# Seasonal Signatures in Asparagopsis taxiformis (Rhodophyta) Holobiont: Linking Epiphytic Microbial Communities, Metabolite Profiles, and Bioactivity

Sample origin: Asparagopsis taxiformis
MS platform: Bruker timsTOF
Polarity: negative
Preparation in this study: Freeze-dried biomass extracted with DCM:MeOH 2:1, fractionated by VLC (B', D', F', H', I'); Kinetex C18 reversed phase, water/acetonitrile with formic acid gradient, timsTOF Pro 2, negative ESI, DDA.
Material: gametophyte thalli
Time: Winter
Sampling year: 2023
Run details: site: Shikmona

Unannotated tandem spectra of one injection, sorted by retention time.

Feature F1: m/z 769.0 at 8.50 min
126.9;999
603.1;101
605.1;121
609.0;96
641.0;229
643.0;138
731.0;118
731.0;106
733.0;202
767.0;330
769.0;962

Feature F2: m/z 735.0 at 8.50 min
114.0;151
126.9;999
735.0;413

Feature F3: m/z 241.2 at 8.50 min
241.2;999

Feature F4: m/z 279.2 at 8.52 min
261.2;22
279.2;999

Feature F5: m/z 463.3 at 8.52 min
126.9;173
463.3;999

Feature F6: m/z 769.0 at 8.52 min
126.9;789
489.0;85
606.1;85
611.0;149
641.0;133
642.0;105
733.0;118
735.0;92
767.0;267
769.0;999

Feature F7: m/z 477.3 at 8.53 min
126.9;87
240.0;98
451.9;76
477.3;999

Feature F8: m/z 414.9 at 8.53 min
126.9;999
414.9;873

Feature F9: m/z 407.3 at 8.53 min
389.3;999
390.3;385
407.3;350

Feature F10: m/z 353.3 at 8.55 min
306.2;106
335.3;135
353.3;999

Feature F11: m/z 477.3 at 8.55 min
477.3;999

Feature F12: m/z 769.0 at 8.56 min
126.9;999
221.2;100
263.1;123
439.3;91
639.0;129
641.0;84
767.0;145
767.0;166
769.0;579

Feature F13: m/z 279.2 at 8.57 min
279.2;999

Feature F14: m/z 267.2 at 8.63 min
227.3;302
267.2;999

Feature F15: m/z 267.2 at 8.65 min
267.2;999

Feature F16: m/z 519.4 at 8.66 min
473.4;999

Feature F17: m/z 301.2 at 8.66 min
241.2;75
301.2;999
301.2;32

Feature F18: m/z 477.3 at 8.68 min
436.3;22
477.3;999
477.4;60

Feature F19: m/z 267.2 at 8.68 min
206.2;231
267.2;999

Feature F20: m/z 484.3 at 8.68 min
189.0;152
312.3;999
313.3;273

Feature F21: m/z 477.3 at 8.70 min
477.3;999
477.4;48

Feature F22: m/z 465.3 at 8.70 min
125.0;18
389.3;161
405.3;23
407.3;219
465.3;999

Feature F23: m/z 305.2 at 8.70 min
140.8;119
219.1;999
220.1;190
289.2;746
290.2;201
305.2;480

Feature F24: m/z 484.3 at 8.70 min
312.3;999

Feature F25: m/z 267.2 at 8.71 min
267.2;999

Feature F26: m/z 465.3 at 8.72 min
126.9;49
389.3;121
405.3;28
407.3;243
450.3;20
463.3;19
465.3;999

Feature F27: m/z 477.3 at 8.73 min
126.9;23
440.5;19
477.3;999
477.4;40

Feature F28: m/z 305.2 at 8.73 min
145.1;168
219.1;999
220.1;188
289.2;324
290.2;166
305.2;369

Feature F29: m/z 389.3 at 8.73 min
227.2;999

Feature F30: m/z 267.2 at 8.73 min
267.2;999

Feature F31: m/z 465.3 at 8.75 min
126.9;75
389.3;236
405.3;59
407.3;524
465.3;999

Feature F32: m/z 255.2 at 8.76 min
254.2;153
255.2;999

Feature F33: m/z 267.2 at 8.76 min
267.2;999

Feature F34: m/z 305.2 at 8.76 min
219.1;999
220.1;144
289.2;372
290.2;345
305.2;123
305.2;368
305.2;92

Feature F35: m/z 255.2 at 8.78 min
255.2;999

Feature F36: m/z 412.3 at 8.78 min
351.3;999

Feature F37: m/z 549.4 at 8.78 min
126.9;249
229.2;946
319.2;241
319.2;999
320.2;281
502.4;171

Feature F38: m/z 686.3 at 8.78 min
126.9;999

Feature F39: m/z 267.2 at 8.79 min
267.2;999

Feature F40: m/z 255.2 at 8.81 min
255.2;999

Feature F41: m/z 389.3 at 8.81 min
327.3;999

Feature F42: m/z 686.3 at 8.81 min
126.9;999

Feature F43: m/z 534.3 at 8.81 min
126.9;999
312.3;178
313.3;73
473.4;240
474.4;129
475.4;48

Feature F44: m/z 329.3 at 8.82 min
311.3;92
312.3;46
313.3;159
314.3;49
329.2;35
329.3;999

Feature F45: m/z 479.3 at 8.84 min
126.9;46
411.4;16
477.3;22
479.3;999

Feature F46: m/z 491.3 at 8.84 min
491.3;999

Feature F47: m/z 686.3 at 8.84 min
126.9;999
641.6;703
686.5;647

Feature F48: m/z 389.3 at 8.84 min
329.3;999

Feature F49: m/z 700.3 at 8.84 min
126.9;679
149.1;518
167.1;234
167.1;999
255.2;518
265.0;247
285.0;290
312.3;863
313.3;253
477.3;228
553.8;234
641.4;444
641.6;382
641.6;579
642.4;296

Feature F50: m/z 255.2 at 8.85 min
115.0;68
255.2;999

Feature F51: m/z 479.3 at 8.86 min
409.3;13
477.3;27
479.3;999
